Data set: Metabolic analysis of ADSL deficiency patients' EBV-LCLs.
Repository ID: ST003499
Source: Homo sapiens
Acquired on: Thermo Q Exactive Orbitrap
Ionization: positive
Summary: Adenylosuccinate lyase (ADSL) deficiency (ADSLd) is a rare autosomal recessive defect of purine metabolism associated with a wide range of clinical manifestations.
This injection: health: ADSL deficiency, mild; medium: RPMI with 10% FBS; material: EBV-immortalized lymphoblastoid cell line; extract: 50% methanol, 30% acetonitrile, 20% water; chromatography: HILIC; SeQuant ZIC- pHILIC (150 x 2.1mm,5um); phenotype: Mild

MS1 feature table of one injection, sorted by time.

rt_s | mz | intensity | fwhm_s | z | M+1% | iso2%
115 | 387.180 | 1.7e5 | 19 | - | - | -
115 | 97.065 | 1.6e5 | 24 | - | - | -
115 | 422.327 | 1.5e5 | 10 | - | - | -
115 | 200.165 | 1.2e5 | 21 | - | - | -
115 | 434.339 | 1.2e5 | 6 | - | - | -
117 | 278.160 | 1.7e5 | 14 | - | - | -
117 | 435.214 | 1.6e5 | 28 | - | - | -
117 | 292.175 | 1.5e5 | 14 | - | - | -
117 | 304.175 | 1.4e5 | 26 | - | - | -
117 | 132.066 | 1.2e5 | 11 | - | - | -
117 | 255.159 | 1.1e5 | 13 | - | - | -
118 | 250.051 | 5.8e5 | 45 | - | - | -
118 | 328.011 | 4.5e5 | 299 | - | - | -
118 | 282.279 | 3.0e5 | 47 | - | - | -
118 | 244.191 | 2.6e5 | 15 | - | - | -
118 | 247.167 | 1.3e5 | 13 | - | - | -
118 | 304.300 | 1.2e5 | 44 | - | - | -
118 | 109.065 | 9.6e4 | 17 | - | - | -
119 | 330.008 | 4.3e5 | 72 | - | - | -
119 | 197.117 | 1.7e5 | 31 | - | - | -
119 | 336.202 | 1.4e5 | 21 | - | - | -
119 | 165.091 | 1.4e5 | 25 | - | - | -
119 | 280.163 | 1.2e5 | 9 | - | - | -
119 | 95.086 | 1.1e5 | 11 | - | - | -
119 | 139.112 | 1.0e5 | 24 | - | - | -
121 | 226.180 | 1.9e5 | 23 | - | - | -
121 | 186.149 | 1.7e5 | 16 | - | - | -
121 | 205.086 | 1.3e5 | 20 | - | - | -
122 | 198.185 | 1.8e5 | 36 | - | - | -
122 | 164.074 | 1.8e5 | 29 | - | - | -
122 | 199.133 | 1.2e5 | 15 | - | - | -
122 | 209.117 | 1.1e5 | 19 | - | - | -
122 | 241.144 | 9.7e4 | 12 | - | - | -
122 | 237.148 | 9.6e4 | 8 | - | - | -
122 | 324.202 | 9.2e4 | 7 | - | - | -
123 | 253.155 | 8.4e5 | 39 | 1 | 15 | -
123 | 476.307 | 1.7e5 | 30 | - | - | -
123 | 192.069 | 1.5e5 | 7 | - | - | -
123 | 227.147 | 1.4e5 | 26 | - | - | -
123 | 125.096 | 1.1e5 | 7 | - | - | -
123 | 172.170 | 9.4e4 | 25 | - | - | -
123 | 276.181 | 8.3e4 | 7 | - | - | -
124 | 302.196 | 4.3e5 | 17 | - | - | -
124 | 196.112 | 1.3e5 | 7 | - | - | -
124 | 225.148 | 1.1e5 | 31 | - | - | -
124 | 276.159 | 1.1e5 | 16 | - | - | -
124 | 223.169 | 8.5e4 | 12 | - | - | -
126 | 202.086 | 1.3e5 | 17 | - | - | -
126 | 320.243 | 1.1e5 | 46 | - | - | -
126 | 230.248 | 9.7e4 | 11 | - | - | -
126 | 214.144 | 8.6e4 | 24 | - | - | -
126 | 117.066 | 8.3e4 | 31 | - | - | -
127 | 148.112 | 2.4e5 | 27 | - | - | -
127 | 140.107 | 1.3e5 | 25 | - | - | -
127 | 520.333 | 1.2e5 | 35 | - | - | -
127 | 216.159 | 8.6e4 | 14 | - | - | -
128 | 101.107 | 1.4e5 | 31 | - | - | -
128 | 107.070 | 1.2e5 | 30 | - | - | -
128 | 227.128 | 1.1e5 | 17 | - | - | -
129 | 300.290 | 6.6e5 | 21 | - | - | -
129 | 275.137 | 1.3e5 | 24 | - | - | -
129 | 198.149 | 1.0e5 | 12 | - | - | -
132 | 214.107 | 8.5e4 | 17 | - | - | -
133 | 110.060 | 3.8e5 | 27 | - | - | -
133 | 256.175 | 2.2e5 | 30 | - | - | -
133 | 177.063 | 2.0e5 | 24 | - | - | -
133 | 212.149 | 1.3e5 | 12 | - | - | -
133 | 183.113 | 9.3e4 | 17 | - | - | -
134 | 219.113 | 2.5e5 | 45 | - | - | -
134 | 72.044 | 2.3e5 | 25 | - | - | -
134 | 298.274 | 1.8e5 | 26 | - | - | -
134 | 133.086 | 1.6e5 | 22 | - | - | -
134 | 150.091 | 1.1e5 | 9 | - | - | -
134 | 90.055 | 1.1e5 | 16 | - | - | -
134 | 105.954 | 9.4e4 | 21 | - | - | -
134 | 264.144 | 8.8e4 | 12 | - | - | -
134 | 537.166 | 8.7e4 | 11 | - | - | -
134 | 271.115 | 8.7e4 | 17 | - | - | -
135 | 130.086 | 1.1e6 | 16 | - | - | -
135 | 152.107 | 3.3e5 | 20 | - | - | -
135 | 103.955 | 2.2e5 | 78 | - | - | -
135 | 245.150 | 8.7e4 | 14 | - | - | -
135 | 164.071 | 8.6e4 | 14 | - | - | -
137 | 138.091 | 9.4e5 | 22 | 1 | 11 | -
137 | 208.133 | 2.6e5 | 26 | - | - | -
137 | 274.910 | 1.8e5 | 22 | - | - | -
137 | 219.142 | 1.5e5 | 26 | - | - | -
137 | 155.070 | 1.4e5 | 24 | - | - | -
137 | 163.123 | 1.4e5 | 27 | - | - | -
137 | 192.160 | 1.0e5 | 17 | - | - | -
137 | 227.175 | 9.8e4 | 9 | - | - | -
137 | 84.044 | 9.0e4 | 14 | - | - | -
137 | 239.089 | 8.6e4 | 15 | - | - | -
138 | 170.118 | 4.4e5 | 11 | - | - | -
138 | 192.069 | 3.8e5 | 7 | - | - | -
138 | 152.071 | 3.6e5 | 12 | - | - | -
138 | 242.100 | 3.0e5 | 14 | - | - | -
138 | 247.167 | 2.6e5 | 7 | - | - | -
138 | 162.128 | 2.5e5 | 14 | - | - | -
138 | 225.135 | 2.5e5 | 9 | - | - | -
138 | 134.081 | 2.4e5 | 19 | - | - | -
138 | 188.128 | 2.3e5 | 12 | - | - | -
138 | 155.118 | 1.4e5 | 25 | - | - | -
138 | 89.060 | 1.3e5 | 27 | - | - | -
138 | 191.081 | 1.1e5 | 7 | - | - | -
138 | 219.098 | 1.0e5 | 12 | - | - | -
138 | 236.149 | 8.7e4 | 16 | - | - | -
139 | 271.075 | 8.9e5 | 17 | 1 | 11 | -
139 | 168.123 | 5.8e5 | 12 | - | - | -
139 | 234.918 | 3.7e5 | 21 | - | - | -
139 | 168.946 | 3.5e5 | 20 | - | - | -
139 | 173.078 | 2.5e5 | 12 | - | - | -
139 | 124.076 | 2.4e5 | 19 | - | - | -
139 | 108.081 | 2.2e5 | 102 | - | - | -
139 | 206.139 | 1.8e5 | 15 | - | - | -
139 | 74.060 | 1.3e5 | 31 | - | - | -
139 | 252.928 | 9.9e4 | 5 | - | - | -
139 | 193.095 | 9.6e4 | 11 | - | - | -
140 | 133.076 | 1.9e5 | 32 | - | - | -
140 | 298.097 | 1.6e5 | 16 | - | - | -
140 | 296.918 | 1.3e5 | 12 | - | - | -
140 | 132.066 | 9.8e4 | 20 | - | - | -
140 | 121.040 | 8.9e4 | 9 | - | - | -
142 | 318.900 | 1.2e5 | 11 | - | - | -
143 | 136.112 | 3.1e5 | 291 | - | - | -
143 | 537.166 | 9.2e4 | 15 | - | - | -
144 | 190.957 | 1.1e5 | 12 | - | - | -
144 | 191.128 | 9.6e4 | 30 | - | - | -
144 | 256.059 | 9.5e4 | 24 | - | - | -
145 | 147.984 | 1.4e5 | 137 | - | - | -
145 | 880.717 | 8.6e4 | 7 | - | - | -
149 | 405.199 | 5.6e5 | 29 | - | - | -
149 | 496.421 | 2.1e5 | 26 | - | - | -
149 | 276.196 | 1.9e5 | 135 | - | - | -
149 | 221.170 | 1.6e5 | 7 | - | - | -
149 | 212.091 | 1.6e5 | 6 | - | - | -
150 | 215.125 | 5.6e5 | 7 | - | - | -
150 | 438.379 | 4.3e5 | 246 | 1 | 32 | -
150 | 120.102 | 3.9e5 | 6 | - | - | -
150 | 273.167 | 3.9e5 | 7 | - | - | -
150 | 332.185 | 3.8e5 | 151 | - | - | -
150 | 482.405 | 3.8e5 | 59 | - | - | -
150 | 125.107 | 3.5e5 | 14 | - | - | -
150 | 145.986 | 3.4e5 | 26 | - | - | -
150 | 271.166 | 2.6e5 | 31 | - | - | -
150 | 335.158 | 2.3e5 | 15 | - | - | -
150 | 223.169 | 1.6e5 | 10 | - | - | -
150 | 235.154 | 1.4e5 | 34 | - | - | -
150 | 520.509 | 1.4e5 | 25 | - | - | -
150 | 250.988 | 1.3e5 | 34 | - | - | -
150 | 780.634 | 1.2e5 | 17 | 1 | 74 | -
150 | 365.207 | 1.2e5 | 29 | - | - | -
150 | 570.457 | 1.2e5 | 24 | - | - | -
150 | 414.260 | 1.1e5 | 9 | - | - | -
150 | 237.196 | 1.0e5 | 11 | - | - | -
150 | 314.161 | 9.9e4 | 19 | - | - | -
150 | 309.227 | 8.4e4 | 9 | - | - | -
152 | 313.176 | 5.1e5 | 17 | - | - | -
152 | 270.181 | 4.6e5 | 9 | - | - | -
152 | 249.134 | 4.4e5 | 31 | - | - | -
152 | 344.228 | 3.8e5 | 47 | - | - | -
152 | 208.108 | 3.5e5 | 23 | - | - | -
152 | 240.171 | 3.3e5 | 7 | - | - | -
152 | 205.108 | 3.1e5 | 29 | - | - | -
152 | 193.134 | 3.0e5 | 19 | - | - | -
152 | 350.326 | 3.0e5 | 30 | - | - | -
152 | 383.218 | 2.9e5 | 35 | - | - | -
152 | 452.395 | 2.9e5 | 22 | 1 | 30 | -
152 | 191.081 | 2.9e5 | 9 | - | - | -
152 | 237.911 | 2.8e5 | 10 | - | - | -
152 | 151.032 | 2.8e5 | 9 | - | - | -
152 | 354.285 | 2.7e5 | 30 | - | - | -
152 | 364.342 | 2.1e5 | 30 | - | - | -
152 | 229.141 | 2.1e5 | 5 | - | - | -
152 | 191.093 | 1.8e5 | 78 | - | - | -
152 | 273.134 | 1.5e5 | 12 | - | - | -
152 | 182.118 | 1.5e5 | 37 | - | - | -
152 | 224.186 | 1.4e5 | 9 | - | - | -
152 | 395.356 | 1.3e5 | 37 | - | - | -
152 | 190.111 | 1.2e5 | 7 | - | - | -
152 | 242.158 | 1.1e5 | 30 | - | - | -
152 | 239.128 | 1.1e5 | 15 | - | - | -
152 | 107.060 | 9.2e4 | 12 | - | - | -
152 | 282.170 | 9.0e4 | 5 | - | - | -
153 | 100.076 | 7.9e5 | 52 | - | - | -
153 | 151.123 | 6.3e5 | 390 | - | - | -
153 | 256.165 | 5.3e5 | 9 | - | - | -
153 | 123.092 | 3.6e5 | 10 | - | - | -
153 | 244.191 | 3.5e5 | 9 | - | - | -
153 | 466.329 | 3.4e5 | 5 | - | - | -
153 | 295.166 | 3.1e5 | 11 | - | - | -
153 | 208.119 | 3.0e5 | 10 | - | - | -
153 | 272.150 | 2.9e5 | 18 | - | - | -
153 | 226.180 | 2.8e5 | 11 | - | - | -
153 | 242.284 | 2.6e5 | 5 | - | - | -
153 | 337.177 | 2.4e5 | 7 | - | - | -
153 | 526.431 | 2.2e5 | 84 | - | - | -
153 | 330.203 | 2.0e5 | 11 | - | - | -
153 | 212.165 | 1.9e5 | 6 | - | - | -
153 | 262.144 | 1.9e5 | 6 | - | - | -
153 | 128.107 | 1.6e5 | 18 | - | - | -
153 | 147.055 | 1.6e5 | 9 | - | - | -
153 | 272.258 | 1.5e5 | 7 | - | - | -
153 | 272.186 | 1.3e5 | 32 | - | - | -
153 | 251.139 | 1.1e5 | 6 | - | - | -
153 | 183.113 | 1.1e5 | 14 | - | - | -
153 | 268.154 | 1.0e5 | 28 | - | - | -
153 | 266.174 | 9.0e4 | 6 | - | - | -
153 | 196.133 | 9.0e4 | 9 | - | - | -
153 | 169.086 | 8.6e4 | 16 | - | - | -
154 | 306.181 | 8.5e5 | 5 | - | - | -
154 | 524.371 | 8.0e5 | 5 | - | - | -
154 | 214.253 | 6.9e5 | 6 | - | - | -
154 | 482.324 | 6.3e5 | 5 | - | - | -
154 | 228.123 | 6.3e5 | 6 | - | - | -
154 | 192.069 | 5.8e5 | 5 | - | - | -
154 | 206.139 | 5.4e5 | 6 | - | - | -
154 | 302.305 | 5.0e5 | 6 | - | - | -
154 | 174.055 | 4.6e5 | 5 | - | - | -
154 | 522.355 | 4.5e5 | 5 | - | - | -
154 | 314.180 | 4.4e5 | 5 | - | - | -
154 | 96.044 | 4.4e5 | 6 | - | - | -
154 | 198.113 | 4.4e5 | 7 | - | - | -
154 | 127.087 | 4.2e5 | 10 | - | - | -
154 | 280.165 | 3.8e5 | 7 | - | - | -
154 | 232.118 | 3.7e5 | 6 | - | - | -
154 | 252.159 | 3.7e5 | 5 | - | - | -
154 | 154.086 | 3.3e5 | 6 | - | - | -
154 | 356.218 | 3.3e5 | 7 | - | - | -
154 | 184.133 | 3.2e5 | 5 | - | - | -
154 | 131.118 | 3.1e5 | 11 | - | - | -
154 | 196.096 | 3.0e5 | 9 | - | - | -
154 | 142.086 | 2.9e5 | 20 | - | - | -
154 | 185.092 | 2.9e5 | 13 | - | - | -
154 | 226.144 | 2.8e5 | 5 | - | - | -
154 | 227.175 | 2.8e5 | 7 | - | - | -
154 | 216.159 | 2.8e5 | 5 | - | - | -
154 | 225.123 | 2.7e5 | 6 | - | - | -
154 | 187.144 | 2.6e5 | 6 | - | - | -
154 | 248.164 | 2.6e5 | 4 | - | - | -
154 | 216.123 | 2.6e5 | 9 | - | - | -
154 | 217.118 | 2.6e5 | 11 | - | - | -
154 | 153.091 | 2.6e5 | 6 | - | - | -
154 | 212.128 | 2.5e5 | 6 | - | - | -
154 | 166.086 | 2.5e5 | 9 | - | - | -
154 | 242.139 | 2.4e5 | 5 | - | - | -
154 | 601.334 | 2.4e5 | 5 | - | - | -
154 | 254.139 | 2.4e5 | 10 | - | - | -
154 | 198.149 | 2.3e5 | 5 | - | - | -
154 | 148.087 | 2.3e5 | 63 | - | - | -
154 | 237.123 | 2.2e5 | 7 | - | - | -
154 | 246.134 | 2.2e5 | 15 | - | - | -
154 | 302.147 | 2.1e5 | 7 | - | - | -
154 | 215.103 | 2.0e5 | 4 | - | - | -
154 | 102.055 | 1.9e5 | 4 | - | - | -
154 | 230.175 | 1.9e5 | 10 | - | - | -
154 | 112.076 | 1.9e5 | 11 | - | - | -
154 | 211.107 | 1.9e5 | 5 | - | - | -
154 | 342.202 | 1.8e5 | 11 | - | - | -
154 | 120.066 | 1.8e5 | 5 | - | - | -
154 | 264.144 | 1.7e5 | 10 | - | - | -
154 | 149.071 | 1.7e5 | 9 | - | - | -
154 | 248.150 | 1.7e5 | 11 | - | - | -
154 | 195.113 | 1.6e5 | 13 | - | - | -
154 | 296.150 | 1.6e5 | 10 | - | - | -
154 | 258.134 | 1.5e5 | 7 | - | - | -
154 | 312.193 | 1.4e5 | 15 | - | - | -
154 | 265.165 | 1.4e5 | 5 | - | - | -
154 | 286.201 | 1.3e5 | 48 | - | - | -
154 | 316.285 | 1.2e5 | 7 | - | - | -
154 | 152.082 | 1.2e5 | 9 | - | - | -
154 | 211.144 | 9.9e4 | 38 | - | - | -
154 | 240.159 | 8.3e4 | 12 | - | - | -
155 | 290.269 | 1.1e6 | 5 | - | - | -
155 | 263.096 | 9.8e5 | 6 | - | - | -
155 | 203.139 | 9.3e5 | 20 | - | - | -
155 | 217.155 | 7.7e5 | 5 | - | - | -
155 | 146.060 | 7.5e5 | 5 | - | - | -
155 | 215.139 | 7.1e5 | 5 | - | - | -
155 | 166.117 | 7.0e5 | 7 | - | - | -
155 | 326.378 | 6.9e5 | 5 | - | - | -
155 | 140.071 | 6.5e5 | 5 | - | - | -
155 | 86.060 | 6.2e5 | 52 | - | - | -
155 | 210.110 | 5.7e5 | 5 | - | - | -
155 | 209.102 | 5.6e5 | 4 | - | - | -
155 | 158.081 | 4.7e5 | 14 | - | - | -
155 | 164.092 | 4.6e5 | 4 | - | - | -
155 | 147.076 | 4.6e5 | 4 | - | - | -
155 | 142.123 | 4.4e5 | 5 | - | - | -
155 | 157.097 | 4.2e5 | 6 | - | - | -
155 | 231.170 | 4.2e5 | 6 | - | - | -
155 | 97.040 | 4.1e5 | 82 | - | - | -
155 | 260.185 | 4.0e5 | 5 | - | - | -
155 | 173.092 | 3.9e5 | 9 | - | - | -
155 | 138.055 | 2.9e5 | 13 | - | - | -
155 | 119.060 | 2.9e5 | 4 | - | - | -
155 | 186.113 | 2.8e5 | 7 | - | - | -
155 | 184.097 | 2.7e5 | 5 | - | - | -
155 | 460.239 | 2.6e5 | 5 | - | - | -
155 | 259.129 | 2.3e5 | 5 | - | - | -
155 | 169.097 | 2.2e5 | 6 | - | - | -
155 | 200.128 | 2.1e5 | 10 | - | - | -
155 | 80.049 | 2.1e5 | 7 | - | - | -
155 | 199.108 | 2.1e5 | 14 | - | - | -
155 | 244.118 | 2.0e5 | 13 | - | - | -
155 | 244.263 | 1.9e5 | 4 | - | - | -
155 | 274.140 | 1.8e5 | 5 | - | - | -
155 | 258.170 | 1.8e5 | 6 | - | - | -
155 | 214.107 | 1.7e5 | 6 | - | - | -
155 | 226.129 | 1.6e5 | 5 | - | - | -
155 | 512.416 | 1.6e5 | 42 | - | - | -
155 | 291.155 | 1.5e5 | 7 | - | - | -
155 | 256.154 | 1.4e5 | 6 | - | - | -
155 | 227.139 | 1.4e5 | 10 | - | - | -
155 | 153.066 | 1.4e5 | 15 | - | - | -
155 | 169.134 | 1.3e5 | 12 | - | - | -
155 | 238.144 | 1.3e5 | 7 | - | - | -
155 | 222.170 | 1.3e5 | 145 | - | - | -
155 | 201.124 | 1.3e5 | 6 | - | - | -
155 | 222.112 | 1.2e5 | 5 | - | - | -
157 | 156.102 | 3.7e5 | 16 | - | - | -
157 | 140.082 | 3.4e5 | 6 | - | - | -
157 | 174.112 | 3.3e5 | 14 | - | - | -
157 | 124.076 | 3.0e5 | 9 | - | - | -
157 | 203.103 | 2.6e5 | 11 | - | - | -
157 | 98.071 | 2.4e5 | 10 | - | - | -
157 | 124.039 | 2.0e5 | 10 | - | - | -
157 | 239.100 | 1.6e5 | 11 | - | - | -
157 | 218.102 | 1.3e5 | 34 | - | - | -
157 | 224.128 | 1.2e5 | 19 | - | - | -
157 | 186.222 | 9.2e4 | 25 | - | - | -
158 | 126.066 | 6.6e5 | 8 | - | - | -
158 | 112.087 | 3.3e5 | 58 | - | - | -
158 | 162.112 | 2.2e5 | 6 | - | - | -
158 | 95.024 | 1.5e5 | 35 | - | - | -
158 | 206.118 | 1.2e5 | 8 | - | - | -
158 | 227.103 | 1.1e5 | 8 | - | - | -
159 | 400.378 | 1.6e5 | 9 | - | - | -
159 | 169.061 | 9.2e4 | 14 | - | - | -
160 | 332.331 | 2.8e5 | 19 | - | - | -
160 | 193.095 | 1.2e5 | 52 | - | - | -
160 | 529.357 | 9.6e4 | 19 | - | - | -
162 | 312.362 | 4.9e5 | 13 | 1 | 22 | -
162 | 134.060 | 3.0e5 | 8 | - | - | -
162 | 106.086 | 1.4e5 | 14 | - | - | -
162 | 235.154 | 9.9e4 | 6 | - | - | -
162 | 117.091 | 8.4e4 | 33 | - | - | -
163 | 157.170 | 5.3e5 | 226 | - | - | -
163 | 139.018 | 4.3e5 | 114 | - | - | -
163 | 176.092 | 3.4e5 | 18 | - | - | -
163 | 170.089 | 1.8e5 | 6 | - | - | -
163 | 430.389 | 1.3e5 | 15 | - | - | -
163 | 250.988 | 1.2e5 | 44 | - | - | -
163 | 537.165 | 9.4e4 | 13 | - | - | -
163 | 252.109 | 9.0e4 | 8 | - | - | -
163 | 115.050 | 8.4e4 | 14 | - | - | -
164 | 430.071 | 8.5e4 | 22 | - | - | -
168 | 284.331 | 6.6e5 | 20 | 1 | 19 | -
168 | 244.154 | 3.0e5 | 13 | - | - | -
168 | 266.138 | 1.2e5 | 11 | - | - | -
168 | 220.128 | 1.0e5 | 6 | - | - | -
168 | 236.113 | 9.8e4 | 20 | - | - | -
169 | 453.187 | 1.0e5 | 19 | - | - | -
169 | 220.182 | 8.6e4 | 20 | - | - | -
171 | 113.071 | 1.5e5 | 24 | - | - | -
171 | 220.107 | 1.4e5 | 23 | - | - | -
171 | 358.050 | 1.2e5 | 52 | - | - | -
171 | 296.051 | 1.1e5 | 58 | - | - | -
171 | 221.116 | 8.8e4 | 17 | - | - | -
172 | 164.092 | 6.9e5 | 9 | - | - | -
172 | 74.096 | 5.4e5 | 289 | - | - | -
172 | 234.918 | 3.1e5 | 61 | - | - | -
172 | 179.128 | 1.0e5 | 9 | - | - | -
172 | 103.087 | 9.5e4 | 54 | - | - | -
173 | 111.117 | 6.0e5 | 226 | - | - | -
173 | 132.066 | 5.1e5 | 25 | - | - | -
173 | 100.112 | 3.6e5 | 114 | - | - | -
173 | 128.071 | 2.8e5 | 111 | - | - | -
173 | 180.066 | 2.6e5 | 22 | - | - | -
173 | 236.073 | 2.0e5 | 51 | - | - | -
173 | 85.027 | 1.7e5 | 5 | - | - | -
173 | 232.120 | 1.5e5 | 13 | - | - | -
173 | 212.106 | 1.4e5 | 24 | - | - | -
173 | 370.368 | 1.4e5 | 19 | - | - | -
173 | 320.243 | 1.2e5 | 100 | - | - | -
173 | 240.102 | 1.1e5 | 9 | - | - | -
173 | 251.164 | 9.7e4 | 19 | - | - | -
173 | 264.159 | 9.3e4 | 22 | - | - | -
173 | 247.129 | 8.5e4 | 25 | - | - | -
174 | 304.300 | 8.4e5 | 29 | 1 | 23 | -
174 | 122.081 | 5.0e5 | 54 | - | - | -
174 | 168.946 | 3.4e5 | 64 | - | - | -
174 | 233.152 | 3.2e5 | 10 | - | - | -
174 | 173.081 | 2.6e5 | 13 | - | - | -
174 | 145.097 | 2.4e5 | 111 | - | - | -
174 | 90.055 | 2.3e5 | 28 | - | - | -
174 | 245.113 | 1.7e5 | 13 | - | - | -
174 | 196.097 | 1.2e5 | 45 | - | - | -
174 | 336.311 | 1.0e5 | 27 | - | - | -
176 | 296.918 | 1.1e5 | 24 | - | - | -
